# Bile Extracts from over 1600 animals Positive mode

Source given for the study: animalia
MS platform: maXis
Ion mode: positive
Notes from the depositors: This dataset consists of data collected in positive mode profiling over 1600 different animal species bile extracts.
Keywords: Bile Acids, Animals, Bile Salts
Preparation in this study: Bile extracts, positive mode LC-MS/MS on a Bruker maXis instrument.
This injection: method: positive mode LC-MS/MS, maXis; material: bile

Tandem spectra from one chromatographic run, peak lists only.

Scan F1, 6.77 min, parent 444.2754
BEGIN PEAKS
107.0863 = 4
109.0659 = 6
109.1036 = 3
126.0231 = 35
165.1280 = 23
221.1887 = 7
263.2000 = 10
319.2614 = 100
320.2661 = 18
444.2789 = 8
END PEAKS

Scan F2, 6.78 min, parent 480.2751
BEGIN PEAKS
126.0250 = 84
131.0878 = 86
133.1032 = 87
171.1120 = 82
173.1334 = 86
199.1544 = 72
213.1568 = 91
215.1799 = 100
227.1819 = 88
464.2086 = 73
END PEAKS

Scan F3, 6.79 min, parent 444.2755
BEGIN PEAKS
107.0869 = 5
126.0239 = 37
135.1198 = 5
151.1114 = 4
165.1281 = 28
221.1899 = 9
263.2019 = 14
319.2615 = 100
320.2646 = 27
444.2740 = 9
END PEAKS

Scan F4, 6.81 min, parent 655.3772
BEGIN PEAKS
173.0434 = 4
184.0746 = 3
301.1046 = 5
302.1164 = 7
488.2398 = 3
525.3058 = 7
526.3424 = 4
622.0085 = 4
637.3693 = 3
655.3724 = 100
END PEAKS

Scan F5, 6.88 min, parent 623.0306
BEGIN PEAKS
393.9738 = 26
413.9724 = 10
415.9723 = 14
455.9901 = 13
475.9907 = 20
477.9893 = 37
540.0021 = 99
541.0067 = 16
558.0140 = 29
623.0326 = 100
END PEAKS

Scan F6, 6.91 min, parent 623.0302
BEGIN PEAKS
331.9538 = 15
393.9696 = 26
413.9668 = 13
415.9572 = 12
455.9873 = 21
475.9932 = 20
477.9893 = 37
540.0049 = 94
558.0096 = 28
623.0298 = 100
END PEAKS

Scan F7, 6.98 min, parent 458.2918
BEGIN PEAKS
107.0876 = 5
126.0251 = 13
161.1325 = 4
167.1480 = 7
179.1440 = 16
277.2128 = 8
333.2002 = 5
333.2775 = 100
334.2826 = 21
458.2930 = 29
END PEAKS

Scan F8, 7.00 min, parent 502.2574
BEGIN PEAKS
145.1033 = 3
150.0771 = 3
168.0177 = 3
171.0349 = 4
264.2785 = 5
500.2317 = 3
502.2561 = 100
END PEAKS

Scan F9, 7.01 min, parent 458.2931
BEGIN PEAKS
123.0834 = 4
126.0224 = 15
167.1423 = 4
179.1427 = 14
277.2192 = 8
305.2853 = 4
332.3000 = 8
333.2760 = 100
334.2812 = 17
458.2926 = 15
END PEAKS

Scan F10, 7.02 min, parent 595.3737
BEGIN PEAKS
104.1035 = 4
285.0165 = 4
299.0508 = 4
317.2497 = 4
453.3773 = 4
465.3041 = 12
493.3031 = 4
522.2872 = 5
577.3611 = 5
595.3753 = 100
END PEAKS

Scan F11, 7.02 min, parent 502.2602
BEGIN PEAKS
140.0757 = 4
175.0317 = 3
185.0979 = 3
190.9590 = 3
264.2357 = 4
264.2677 = 6
443.1988 = 4
462.3361 = 3
496.2491 = 3
502.2586 = 100
END PEAKS

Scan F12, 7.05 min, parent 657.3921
BEGIN PEAKS
98.0550 = 2
171.0607 = 4
204.0909 = 3
301.1123 = 4
303.1117 = 3
379.2511 = 2
527.3038 = 5
527.3262 = 7
639.3723 = 2
657.3888 = 100
END PEAKS

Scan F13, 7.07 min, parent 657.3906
BEGIN PEAKS
122.0610 = 1
171.0589 = 3
301.1185 = 10
302.1016 = 2
460.2483 = 2
527.3238 = 6
555.2961 = 2
639.4007 = 2
640.3621 = 1
657.3907 = 100
END PEAKS

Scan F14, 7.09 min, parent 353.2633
BEGIN PEAKS
109.1003 = 3
125.0015 = 14
184.0737 = 100
185.0763 = 3
236.2337 = 2
262.2551 = 2
264.2675 = 60
265.2679 = 9
266.2765 = 3
END PEAKS

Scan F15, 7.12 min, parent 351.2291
BEGIN PEAKS
96.0845 = 2
97.0951 = 2
113.0667 = 3
125.0014 = 15
125.9967 = 2
184.0742 = 100
185.0770 = 4
264.2657 = 47
265.2734 = 12
END PEAKS

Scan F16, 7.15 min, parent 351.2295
BEGIN PEAKS
125.0015 = 17
184.0180 = 2
184.0746 = 100
185.0816 = 2
264.2689 = 40
265.2729 = 10
END PEAKS

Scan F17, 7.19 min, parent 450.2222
BEGIN PEAKS
125.9359 = 32
125.9936 = 16
138.0236 = 12
139.0296 = 14
148.0104 = 15
152.9576 = 26
153.9676 = 12
242.9741 = 26
448.2401 = 15
450.2263 = 100
END PEAKS

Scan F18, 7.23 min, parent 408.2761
BEGIN PEAKS
108.0125 = 7
121.0985 = 4
126.0242 = 100
136.0070 = 5
138.0243 = 13
139.0221 = 4
166.0181 = 6
184.0284 = 41
184.0755 = 15
264.2563 = 4
END PEAKS

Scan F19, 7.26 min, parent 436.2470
BEGIN PEAKS
126.0070 = 3
175.1457 = 3
186.1492 = 3
196.0235 = 8
352.2456 = 3
405.3453 = 3
434.2332 = 15
436.2436 = 100
END PEAKS

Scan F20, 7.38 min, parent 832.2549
BEGIN PEAKS
184.0737 = 100
185.0743 = 8
225.0459 = 6
299.0613 = 14
300.0610 = 6
355.0658 = 19
356.0682 = 7
357.0681 = 5
359.0278 = 8
415.0421 = 5
END PEAKS

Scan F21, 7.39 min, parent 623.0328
BEGIN PEAKS
331.9501 = 18
393.9739 = 23
413.9745 = 16
415.9703 = 17
455.9883 = 17
475.9939 = 26
477.9881 = 46
540.0072 = 100
558.0176 = 41
623.0325 = 87
END PEAKS

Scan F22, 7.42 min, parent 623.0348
BEGIN PEAKS
331.9543 = 13
393.9709 = 21
413.9794 = 17
415.9783 = 12
455.9891 = 21
475.9944 = 22
477.9870 = 36
540.0065 = 100
558.0178 = 35
623.0313 = 64
END PEAKS

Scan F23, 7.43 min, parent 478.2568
BEGIN PEAKS
125.9406 = 4
152.9684 = 5
216.9253 = 4
242.9828 = 11
436.2333 = 4
476.2394 = 3
478.2546 = 100
END PEAKS

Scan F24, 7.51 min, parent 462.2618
BEGIN PEAKS
98.0500 = 4
100.0425 = 5
300.0669 = 5
460.2383 = 7
462.2580 = 100
END PEAKS

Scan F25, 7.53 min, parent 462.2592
BEGIN PEAKS
95.0885 = 6
291.2231 = 5
342.3044 = 6
460.2486 = 19
462.2592 = 100
END PEAKS

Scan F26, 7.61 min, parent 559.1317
BEGIN PEAKS
156.1424 = 1
199.0293 = 1
223.0677 = 3
225.0538 = 3
226.0469 = 1
227.0396 = 2
284.9931 = 2
299.0636 = 2
357.0689 = 2
559.1300 = 100
END PEAKS

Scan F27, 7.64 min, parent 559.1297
BEGIN PEAKS
111.0517 = 2
111.1294 = 3
120.9650 = 3
173.0770 = 3
216.9258 = 3
271.8709 = 3
355.0638 = 4
357.0774 = 5
476.2385 = 3
559.1301 = 100
END PEAKS

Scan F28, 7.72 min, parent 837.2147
BEGIN PEAKS
167.0595 = 8
184.0749 = 100
185.0764 = 8
239.0947 = 6
300.0748 = 6
355.0778 = 7
357.0713 = 15
654.6208 = 6
778.6227 = 9
837.2057 = 24
END PEAKS

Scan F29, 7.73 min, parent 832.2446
BEGIN PEAKS
167.0521 = 5
184.0736 = 100
185.0790 = 7
239.0973 = 14
299.0651 = 11
300.0639 = 5
355.0743 = 15
357.0562 = 6
359.0345 = 6
415.0347 = 4
END PEAKS

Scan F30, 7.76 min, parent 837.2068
BEGIN PEAKS
167.0565 = 10
184.0362 = 15
184.0743 = 100
226.9501 = 9
299.0612 = 12
300.0674 = 14
301.0565 = 9
357.0627 = 14
776.5964 = 9
837.2014 = 38
END PEAKS

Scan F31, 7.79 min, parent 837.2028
BEGIN PEAKS
146.9841 = 5
184.0746 = 100
185.0839 = 7
300.0671 = 6
355.0625 = 14
357.0656 = 7
652.5927 = 6
654.6231 = 5
776.6031 = 4
837.1953 = 23
END PEAKS

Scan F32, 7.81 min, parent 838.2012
BEGIN PEAKS
184.0753 = 100
185.0834 = 12
239.0950 = 10
299.0651 = 11
356.0609 = 7
358.0376 = 7
651.5237 = 7
652.6088 = 9
654.6108 = 7
838.1993 = 23
END PEAKS

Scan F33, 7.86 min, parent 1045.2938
BEGIN PEAKS
184.0777 = 12
200.9690 = 7
239.0929 = 8
299.0621 = 7
355.0678 = 10
357.0731 = 17
359.0260 = 11
429.0936 = 10
430.0927 = 7
1045.3000 = 100
END PEAKS

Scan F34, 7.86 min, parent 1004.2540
BEGIN PEAKS
184.0810 = 7
270.9624 = 4
373.0960 = 5
771.4824 = 7
1001.1492 = 10
1001.2686 = 54
1001.8979 = 5
1002.0937 = 8
1002.2652 = 73
1004.2509 = 100
END PEAKS

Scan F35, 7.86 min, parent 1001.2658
BEGIN PEAKS
239.0985 = 10
300.0625 = 9
355.0757 = 13
359.0273 = 19
371.0991 = 9
429.0735 = 10
725.5216 = 11
725.5568 = 13
726.5848 = 10
1001.2667 = 100
END PEAKS

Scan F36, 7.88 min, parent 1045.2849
BEGIN PEAKS
299.0658 = 5
355.0725 = 18
356.0742 = 6
359.0303 = 10
371.0997 = 10
373.0857 = 10
374.0917 = 9
429.0419 = 6
430.0995 = 5
1045.2903 = 100
END PEAKS

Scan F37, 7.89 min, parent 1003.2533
BEGIN PEAKS
184.0642 = 5
184.0782 = 8
200.9540 = 4
226.9510 = 7
634.2788 = 4
725.5734 = 5
726.5596 = 4
798.5909 = 4
1001.2642 = 59
1003.2629 = 100
END PEAKS

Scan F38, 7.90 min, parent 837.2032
BEGIN PEAKS
146.9566 = 6
167.0546 = 8
184.0741 = 100
225.0404 = 7
239.0993 = 12
241.0893 = 6
299.0620 = 6
355.0719 = 8
652.6013 = 10
837.1945 = 31
END PEAKS

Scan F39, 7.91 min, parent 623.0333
BEGIN PEAKS
351.9533 = 12
393.9684 = 23
413.9755 = 16
415.9735 = 13
455.9885 = 22
475.9876 = 19
477.9884 = 38
540.0024 = 100
558.0156 = 21
623.0344 = 91
END PEAKS

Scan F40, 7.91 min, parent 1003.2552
BEGIN PEAKS
225.0424 = 5
270.9666 = 5
372.0810 = 5
374.0729 = 5
725.5507 = 9
1000.6841 = 5
1001.0757 = 7
1001.1638 = 13
1001.2740 = 67
1003.2507 = 100
END PEAKS

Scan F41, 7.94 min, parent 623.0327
BEGIN PEAKS
331.9435 = 13
393.9675 = 20
413.9738 = 17
415.9630 = 16
455.9875 = 18
475.9905 = 28
477.9897 = 44
540.0049 = 100
558.0165 = 35
623.0355 = 85
END PEAKS

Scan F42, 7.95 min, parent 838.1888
BEGIN PEAKS
184.0730 = 100
226.9466 = 11
240.0964 = 12
300.0610 = 8
355.0681 = 8
357.0734 = 8
652.6063 = 10
654.6308 = 13
776.5609 = 8
778.6247 = 14
END PEAKS

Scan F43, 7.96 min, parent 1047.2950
BEGIN PEAKS
239.1029 = 6
284.9873 = 6
299.0435 = 5
300.0640 = 9
357.0720 = 11
359.0111 = 6
359.0388 = 6
1045.1455 = 12
1045.2972 = 79
1047.2936 = 100
END PEAKS

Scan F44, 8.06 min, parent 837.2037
BEGIN PEAKS
184.0752 = 100
185.0772 = 15
239.0961 = 14
240.0906 = 13
299.0460 = 9
300.0567 = 18
341.3019 = 8
355.0675 = 11
357.0507 = 8
837.1992 = 73
END PEAKS

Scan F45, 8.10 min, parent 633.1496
BEGIN PEAKS
199.0229 = 2
223.0625 = 1
225.0451 = 1
225.0607 = 1
299.0642 = 2
300.0638 = 1
301.0505 = 1
357.0695 = 2
358.0795 = 1
633.1495 = 100
END PEAKS

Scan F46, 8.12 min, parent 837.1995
BEGIN PEAKS
167.0545 = 12
184.0754 = 100
239.0948 = 11
299.0570 = 12
355.0704 = 18
357.0751 = 10
652.6111 = 11
776.6053 = 10
778.5674 = 8
837.1977 = 40
END PEAKS

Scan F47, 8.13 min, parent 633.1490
BEGIN PEAKS
199.0083 = 2
226.9467 = 4
264.2745 = 2
294.8647 = 2
299.0634 = 3
303.0630 = 1
305.0128 = 2
355.0748 = 3
358.0644 = 1
633.1520 = 100
END PEAKS

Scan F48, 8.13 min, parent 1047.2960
BEGIN PEAKS
226.9510 = 4
239.0867 = 5
299.0627 = 3
301.0661 = 3
355.0686 = 3
357.0576 = 4
431.0876 = 3
1045.0328 = 3
1045.2939 = 100
1047.2931 = 79
END PEAKS

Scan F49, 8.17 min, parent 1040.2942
BEGIN PEAKS
167.0549 = 37
225.0454 = 34
239.0949 = 53
240.0954 = 30
299.0603 = 63
300.0587 = 26
355.0720 = 100
359.0220 = 32
371.1003 = 46
429.0816 = 23
END PEAKS

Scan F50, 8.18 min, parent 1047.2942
BEGIN PEAKS
184.0764 = 2
200.9513 = 3
239.0825 = 3
299.0573 = 3
301.0564 = 3
355.0517 = 4
432.0919 = 2
725.5604 = 3
1045.2974 = 100
1047.2894 = 86
END PEAKS

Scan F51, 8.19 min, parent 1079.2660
BEGIN PEAKS
135.0021 = 5
342.0107 = 5
355.0654 = 8
371.1035 = 5
415.0356 = 5
804.5565 = 5
968.0421 = 6
1077.1278 = 16
1077.2700 = 93
1079.2662 = 100
END PEAKS

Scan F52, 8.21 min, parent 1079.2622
BEGIN PEAKS
184.0791 = 4
219.9287 = 6
226.9520 = 5
299.0649 = 6
354.8833 = 4
355.0702 = 11
445.1258 = 5
542.1395 = 4
1077.2626 = 89
1079.2535 = 100
END PEAKS

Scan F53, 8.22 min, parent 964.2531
BEGIN PEAKS
167.0570 = 56
225.0433 = 53
239.0953 = 100
299.0609 = 93
300.0646 = 30
355.0687 = 62
356.0685 = 26
359.0273 = 57
360.0290 = 37
429.0814 = 39
END PEAKS

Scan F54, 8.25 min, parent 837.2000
BEGIN PEAKS
146.9827 = 22
167.0555 = 24
184.0732 = 100
185.0758 = 25
239.0777 = 14
299.0601 = 16
355.0636 = 17
357.0527 = 14
652.6093 = 13
837.1960 = 95
END PEAKS

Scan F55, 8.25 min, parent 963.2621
BEGIN PEAKS
167.0544 = 51
225.0450 = 33
239.0944 = 81
299.0591 = 100
300.0635 = 30
355.0685 = 36
359.0281 = 56
360.0270 = 23
415.0407 = 28
429.0879 = 29
END PEAKS

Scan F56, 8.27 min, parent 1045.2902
BEGIN PEAKS
239.0945 = 6
299.0602 = 7
300.0577 = 6
301.0632 = 5
355.0681 = 13
356.0658 = 8
357.0667 = 6
359.0209 = 9
373.0966 = 6
1045.2925 = 100
END PEAKS

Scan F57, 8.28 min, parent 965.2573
BEGIN PEAKS
167.0559 = 58
225.0398 = 45
239.0953 = 86
240.0982 = 25
299.0590 = 100
300.0644 = 28
355.0705 = 43
359.0257 = 52
415.0331 = 25
429.0879 = 24
END PEAKS

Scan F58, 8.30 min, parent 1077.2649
BEGIN PEAKS
184.0701 = 7
226.9504 = 12
355.0632 = 13
356.0735 = 6
357.0823 = 6
371.0965 = 4
373.0958 = 5
430.0929 = 8
445.1051 = 5
1077.2648 = 100
END PEAKS

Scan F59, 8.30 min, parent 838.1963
BEGIN PEAKS
146.9869 = 16
184.0742 = 100
185.0776 = 15
226.9502 = 29
355.0796 = 13
357.0649 = 13
658.5749 = 72
659.5655 = 47
660.5916 = 19
838.1959 = 90
END PEAKS

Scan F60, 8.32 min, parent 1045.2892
BEGIN PEAKS
239.1018 = 5
241.0840 = 5
299.0604 = 6
355.0686 = 20
356.0808 = 5
357.0686 = 7
359.0240 = 10
373.0849 = 5
429.0909 = 6
1045.2942 = 100
END PEAKS

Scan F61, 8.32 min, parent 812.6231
BEGIN PEAKS
167.0552 = 7
184.0733 = 100
185.0801 = 7
222.2236 = 6
234.2230 = 25
252.2321 = 24
253.2332 = 5
299.0615 = 5
355.0682 = 10
600.5710 = 7
END PEAKS

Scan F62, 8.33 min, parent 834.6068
BEGIN PEAKS
167.0575 = 10
184.0726 = 100
225.0417 = 12
239.0946 = 27
299.0649 = 21
355.0652 = 35
356.0605 = 8
356.0831 = 7
658.5731 = 44
659.5744 = 25
END PEAKS

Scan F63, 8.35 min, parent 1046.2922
BEGIN PEAKS
239.0887 = 4
355.0685 = 5
356.0658 = 9
357.0578 = 4
359.0314 = 4
362.0337 = 4
374.0823 = 4
429.0818 = 5
431.0746 = 3
1046.2966 = 100
END PEAKS

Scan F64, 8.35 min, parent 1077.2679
BEGIN PEAKS
226.9555 = 6
299.0550 = 6
355.0476 = 7
355.0750 = 5
356.0635 = 7
371.0989 = 10
373.0917 = 8
429.0942 = 5
430.1007 = 5
1077.2660 = 100
END PEAKS

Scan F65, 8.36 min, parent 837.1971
BEGIN PEAKS
184.0741 = 100
226.9496 = 23
240.0978 = 22
299.0604 = 23
355.0699 = 17
357.0578 = 19
652.5939 = 17
658.5790 = 29
659.5854 = 19
837.2059 = 87
END PEAKS

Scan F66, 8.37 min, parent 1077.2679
BEGIN PEAKS
226.9473 = 7
299.0607 = 8
300.0658 = 4
355.0674 = 8
356.0522 = 7
359.0305 = 6
371.0785 = 4
373.0722 = 5
429.0865 = 6
1077.2687 = 100
END PEAKS

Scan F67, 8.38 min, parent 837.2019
BEGIN PEAKS
184.0724 = 91
225.0465 = 17
239.1011 = 22
299.0647 = 40
301.0621 = 21
356.0704 = 21
357.0677 = 14
658.5692 = 28
659.5764 = 30
837.2010 = 100
END PEAKS

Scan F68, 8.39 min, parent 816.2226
BEGIN PEAKS
167.0569 = 6
184.0736 = 100
185.0765 = 8
225.0429 = 5
239.0957 = 13
285.0053 = 6
299.0580 = 16
355.0752 = 14
356.0708 = 5
359.0257 = 6
END PEAKS

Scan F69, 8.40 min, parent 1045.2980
BEGIN PEAKS
167.0569 = 6
299.0653 = 12
300.0531 = 6
301.0505 = 6
355.0665 = 17
356.0706 = 8
357.0679 = 8
359.0275 = 10
373.0821 = 7
1045.3000 = 100
END PEAKS

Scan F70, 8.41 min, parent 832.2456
BEGIN PEAKS
167.0558 = 20
184.0735 = 100
185.0741 = 9
239.0958 = 19
299.0605 = 35
300.0671 = 9
355.0702 = 38
356.0701 = 15
359.0318 = 11
658.5787 = 24
END PEAKS

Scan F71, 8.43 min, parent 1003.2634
BEGIN PEAKS
184.0744 = 6
226.9528 = 4
239.0978 = 7
326.8874 = 3
355.0703 = 6
357.0598 = 3
388.8556 = 4
1001.0737 = 5
1001.2654 = 87
1003.2614 = 100
END PEAKS

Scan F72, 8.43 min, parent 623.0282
BEGIN PEAKS
331.9539 = 14
393.9720 = 23
413.9790 = 12
415.9770 = 21
455.9954 = 21
475.9901 = 27
477.9879 = 44
540.0023 = 100
558.0177 = 23
623.0341 = 83
END PEAKS

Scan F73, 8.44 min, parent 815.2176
BEGIN PEAKS
167.0541 = 7
184.0742 = 100
185.0784 = 6
225.0452 = 5
239.0954 = 11
252.2273 = 5
299.0262 = 4
299.0565 = 8
355.0704 = 13
359.0235 = 5
END PEAKS

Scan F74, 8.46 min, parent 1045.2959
BEGIN PEAKS
167.0581 = 6
299.0611 = 11
300.0551 = 6
355.0705 = 14
356.0732 = 8
357.0717 = 11
359.0224 = 8
360.0286 = 6
429.0884 = 6
1045.2959 = 100
END PEAKS

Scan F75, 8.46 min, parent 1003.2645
BEGIN PEAKS
158.9675 = 4
226.9541 = 7
300.0613 = 5
356.0680 = 4
357.0562 = 5
361.0304 = 5
1001.0187 = 3
1001.0816 = 4
1001.2715 = 69
1003.2641 = 100
END PEAKS

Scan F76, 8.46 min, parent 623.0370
BEGIN PEAKS
331.9522 = 21
393.9708 = 18
395.9673 = 12
415.9714 = 16
455.9868 = 21
475.9973 = 22
477.9921 = 40
540.0043 = 100
558.0179 = 41
623.0333 = 92
END PEAKS

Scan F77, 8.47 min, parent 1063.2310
BEGIN PEAKS
167.0578 = 11
239.0928 = 10
240.0893 = 7
638.3438 = 9
727.5502 = 7
1002.2849 = 9
1003.2310 = 9
1004.2793 = 9
1061.2255 = 44
1063.2275 = 100
END PEAKS

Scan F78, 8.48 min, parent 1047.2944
BEGIN PEAKS
239.0990 = 3
299.0685 = 4
300.0657 = 4
301.0589 = 3
355.0640 = 6
357.0660 = 4
358.0792 = 3
1044.8876 = 3
1045.2964 = 98
1047.2906 = 100
END PEAKS

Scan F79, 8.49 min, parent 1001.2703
BEGIN PEAKS
239.0948 = 8
299.0594 = 13
301.0585 = 7
355.0705 = 11
356.0726 = 12
359.0280 = 11
373.0808 = 7
429.0770 = 6
430.0858 = 7
1001.2678 = 100
END PEAKS

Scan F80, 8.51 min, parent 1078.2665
BEGIN PEAKS
167.0555 = 4
226.9514 = 7
299.0296 = 4
355.0621 = 7
356.0699 = 4
357.0660 = 9
359.0274 = 5
371.1142 = 7
429.0857 = 5
1078.2725 = 100
END PEAKS

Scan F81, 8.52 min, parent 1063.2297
BEGIN PEAKS
167.0533 = 9
200.9519 = 7
226.9445 = 6
239.0712 = 6
299.0579 = 8
313.1128 = 6
373.0610 = 5
1061.2080 = 37
1061.2524 = 48
1063.2202 = 100
END PEAKS

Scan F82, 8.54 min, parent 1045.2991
BEGIN PEAKS
167.0553 = 9
223.0706 = 8
239.0952 = 12
299.0598 = 12
300.0605 = 9
355.0687 = 15
356.0714 = 14
357.0672 = 13
359.0292 = 9
1045.2965 = 100
END PEAKS

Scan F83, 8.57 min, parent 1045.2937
BEGIN PEAKS
355.0710 = 19
356.0728 = 12
357.0626 = 11
359.0255 = 17
360.0305 = 10
361.0246 = 8
372.1017 = 7
373.0850 = 9
429.0898 = 7
1045.2930 = 100
END PEAKS

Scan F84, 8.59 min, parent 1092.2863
BEGIN PEAKS
223.0690 = 8
226.9460 = 12
237.0801 = 9
238.0817 = 6
239.0908 = 7
300.0578 = 6
355.0747 = 13
430.0905 = 6
431.0838 = 7
1092.2843 = 100
END PEAKS

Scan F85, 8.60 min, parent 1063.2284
BEGIN PEAKS
167.0578 = 7
226.9457 = 9
239.0927 = 22
299.0689 = 5
356.0676 = 5
670.8917 = 4
1003.2531 = 5
1004.2520 = 8
1061.2346 = 59
1063.2195 = 100
END PEAKS

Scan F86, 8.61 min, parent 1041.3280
BEGIN PEAKS
225.0437 = 32
239.0966 = 66
299.0574 = 72
300.0620 = 35
355.0644 = 100
356.0668 = 40
357.0659 = 27
359.0228 = 58
371.0903 = 27
429.0837 = 40
END PEAKS

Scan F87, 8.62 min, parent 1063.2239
BEGIN PEAKS
158.9606 = 7
167.0576 = 6
226.9480 = 6
239.0783 = 7
239.0993 = 7
240.0982 = 5
670.9594 = 5
725.5549 = 6
1061.2361 = 64
1063.2200 = 100
END PEAKS

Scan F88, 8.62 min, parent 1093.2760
BEGIN PEAKS
158.9596 = 4
226.9492 = 6
237.0749 = 7
355.0674 = 9
357.0746 = 7
374.0837 = 5
1091.0278 = 6
1091.0967 = 9
1091.2880 = 100
1093.2832 = 89
END PEAKS

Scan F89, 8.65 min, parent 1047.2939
BEGIN PEAKS
239.0984 = 5
301.0506 = 5
355.0722 = 4
359.0237 = 4
360.0085 = 4
361.0269 = 4
1044.9825 = 4
1045.1392 = 7
1045.2953 = 100
1047.3033 = 83
END PEAKS

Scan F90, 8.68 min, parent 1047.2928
BEGIN PEAKS
239.0904 = 3
300.0658 = 6
302.0602 = 3
355.0724 = 5
356.0658 = 4
357.0671 = 7
358.0623 = 5
373.0951 = 4
1045.2952 = 100
1047.2915 = 83
END PEAKS

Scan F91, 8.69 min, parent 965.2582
BEGIN PEAKS
167.0542 = 58
225.0422 = 47
239.0945 = 100
240.0971 = 19
299.0631 = 98
300.0645 = 26
301.0550 = 18
355.0687 = 53
359.0238 = 52
360.0267 = 18
END PEAKS

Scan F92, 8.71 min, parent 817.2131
BEGIN PEAKS
167.0574 = 17
184.0740 = 100
225.0287 = 13
239.0959 = 31
240.1000 = 13
299.0675 = 19
355.0697 = 31
356.0607 = 9
357.0630 = 11
359.0303 = 11
END PEAKS

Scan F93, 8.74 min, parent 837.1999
BEGIN PEAKS
167.0618 = 19
184.0748 = 53
226.9512 = 48
239.0971 = 28
299.0627 = 16
300.0627 = 14
301.0601 = 22
355.0733 = 18
357.0674 = 19
837.2013 = 100
END PEAKS

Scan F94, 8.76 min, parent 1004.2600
BEGIN PEAKS
146.9868 = 5
226.9363 = 5
226.9580 = 11
239.0872 = 6
240.0958 = 5
299.0680 = 7
1001.1241 = 9
1001.2548 = 71
1002.2626 = 68
1004.2587 = 100
END PEAKS

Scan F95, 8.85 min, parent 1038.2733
BEGIN PEAKS
167.0576 = 35
239.0969 = 89
299.0545 = 79
300.0598 = 32
355.0679 = 100
356.0712 = 26
359.0309 = 69
371.1033 = 28
415.0323 = 27
429.0841 = 35
END PEAKS

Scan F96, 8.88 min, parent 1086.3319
BEGIN PEAKS
167.0571 = 21
237.0770 = 55
239.0941 = 32
299.0623 = 44
355.0704 = 100
356.0691 = 27
359.0260 = 29
371.1010 = 36
373.0853 = 20
429.0905 = 24
END PEAKS

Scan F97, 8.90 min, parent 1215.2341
BEGIN PEAKS
226.9622 = 5
239.0905 = 14
1046.2863 = 8
1211.2169 = 16
1211.2719 = 19
1212.1768 = 13
1212.2516 = 24
1212.2849 = 27
1213.2460 = 100
1215.2458 = 62
END PEAKS

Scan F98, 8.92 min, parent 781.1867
BEGIN PEAKS
184.0732 = 7
223.0626 = 1
299.0637 = 2
300.0603 = 1
301.0500 = 1
355.0689 = 2
356.0690 = 2
357.0627 = 3
361.0255 = 2
781.1873 = 100
END PEAKS

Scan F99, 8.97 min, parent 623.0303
BEGIN PEAKS
216.9198 = 16
413.9792 = 15
415.9640 = 24
455.9916 = 16
475.9893 = 22
477.9827 = 43
540.0068 = 100
541.0233 = 14
558.0174 = 28
623.0342 = 92
END PEAKS

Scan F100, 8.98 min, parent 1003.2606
BEGIN PEAKS
226.9524 = 17
239.0928 = 5
240.1041 = 6
299.0692 = 6
357.0503 = 9
358.0740 = 5
361.0264 = 5
430.9100 = 5
1001.2645 = 60
1003.2581 = 100
END PEAKS
